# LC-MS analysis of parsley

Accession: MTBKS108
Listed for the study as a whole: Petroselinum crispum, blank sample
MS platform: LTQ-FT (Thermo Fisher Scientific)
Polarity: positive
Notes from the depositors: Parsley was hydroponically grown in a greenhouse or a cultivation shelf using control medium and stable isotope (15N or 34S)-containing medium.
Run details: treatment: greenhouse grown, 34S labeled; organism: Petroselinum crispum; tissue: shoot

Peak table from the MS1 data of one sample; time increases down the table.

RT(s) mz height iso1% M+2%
3988 364.2333 5.4e3 - -
3988 306.1903 5.3e3 - -
3988 436.2565 4.4e3 - -
3988 378.2471 3.7e3 - -
3988 566.1580 3.5e3 - -
4006 322.1856 1.4e4 - -
4006 398.2559 4.1e3 - -
4026 1018.0859 6.1e4 - -
4026 390.2658 6.4e3 - -
4026 396.2265 5.2e3 - -
4046 1017.5872 1.3e5 - -
4046 1017.8351 9.5e4 - -
4046 822.4481 7.4e4 - -
4046 1356.4327 7.2e4 - -
4046 1017.0831 5.5e4 - -
4046 814.4712 1.2e4 - -
4046 814.0725 1.1e4 - -
4046 814.2686 1.1e4 - -
4046 1014.5800 6.7e3 - -
4068 1013.8414 1.1e4 82 -
4068 963.0364 7.8e3 - -
4068 697.4824 4.8e3 - -
4088 968.7237 3.4e4 - -
4088 968.5248 2.5e4 - -
4088 968.1203 2.0e4 - -
4088 1014.0905 1.3e4 - -
4088 380.2276 1.1e4 - -
4088 979.3065 1.1e4 - -
4088 963.3054 3.7e3 - -
4106 448.2594 1.9e4 - -
4106 381.0341 8.3e3 - -
4125 329.2867 1.0e4 - -
4147 184.0896 9.8e3 - -
4166 1381.1929 8.9e3 - -
4184 288.1818 4.5e3 - -
4202 632.3632 7.9e4 34 -
4202 597.3272 5.3e4 - -
4202 579.3158 4.5e4 - -
4202 962.5460 1.4e4 - -
4202 1072.8413 8.4e3 - -
4242 228.1956 2.4e5 - -
4242 267.2354 4.1e3 - -
4267 315.2311 2.1e4 - -
4267 1381.2422 1.1e4 - -
4283 962.7923 1.2e4 - -
4283 283.2628 5.5e3 - -
4301 475.1189 4.2e3 - -
4317 217.0493 8.2e5 13 -
4317 732.5449 7.0e3 - -
4317 246.1331 5.0e3 - -
4353 198.1851 2.0e4 - -
4353 283.2052 1.7e4 - -
4353 301.2157 9.9e3 - -
4353 397.2182 6.2e3 - -
4372 404.2064 5.8e5 - -
4372 387.1800 4.1e5 - -
4372 342.2530 4.5e3 - -
4389 266.2323 3.4e5 12 -
4389 249.2059 2.9e5 13 -
4389 271.1875 3.2e4 - -
4407 615.4047 1.9e5 43 -
4407 962.5370 1.2e4 - -
4420 253.0855 1.3e7 - -
4420 653.1572 1.8e4 - -
4438 681.1734 4.8e3 - -
4473 259.1804 3.5e5 - -
4510 697.4766 6.6e3 - -
4541 1072.1008 1.5e4 - -
4541 287.2207 6.9e3 - -
4557 287.0911 9.6e6 19 -
4557 660.3953 2.7e5 38 -
4557 625.3583 9.4e4 36 -
4557 665.3507 9.2e4 - -
4557 681.3256 6.3e4 - -
4557 397.2206 2.0e4 - -
4557 381.2450 1.5e4 - -
4557 360.2662 8.1e3 - -
4574 607.3473 1.4e5 35 -
4574 678.4058 3.2e4 - -
4605 220.1693 3.1e6 16 -
4605 416.2487 5.4e5 - -
4605 518.3230 5.3e5 31 -
4655 184.0895 9.6e3 - -
4680 599.4089 6.0e4 - -
4680 485.2868 2.9e4 - -
4680 487.2989 1.1e4 - -
4693 209.1170 2.6e6 14 -
4693 250.1434 1.3e6 - -
4693 194.0935 7.3e5 - -
4709 479.2954 3.8e5 - -
4709 207.0862 2.0e4 - -
4727 359.2213 1.3e6 - -
4727 341.2109 6.3e5 - -
4743 1130.3116 2.3e4 - -
4762 744.5513 6.1e3 - -
4780 478.2926 1.5e6 - -
4780 301.2162 4.7e4 - -
4797 344.2686 8.5e3 - -
4815 287.2217 5.2e3 - -
4872 353.2685 2.2e5 - -
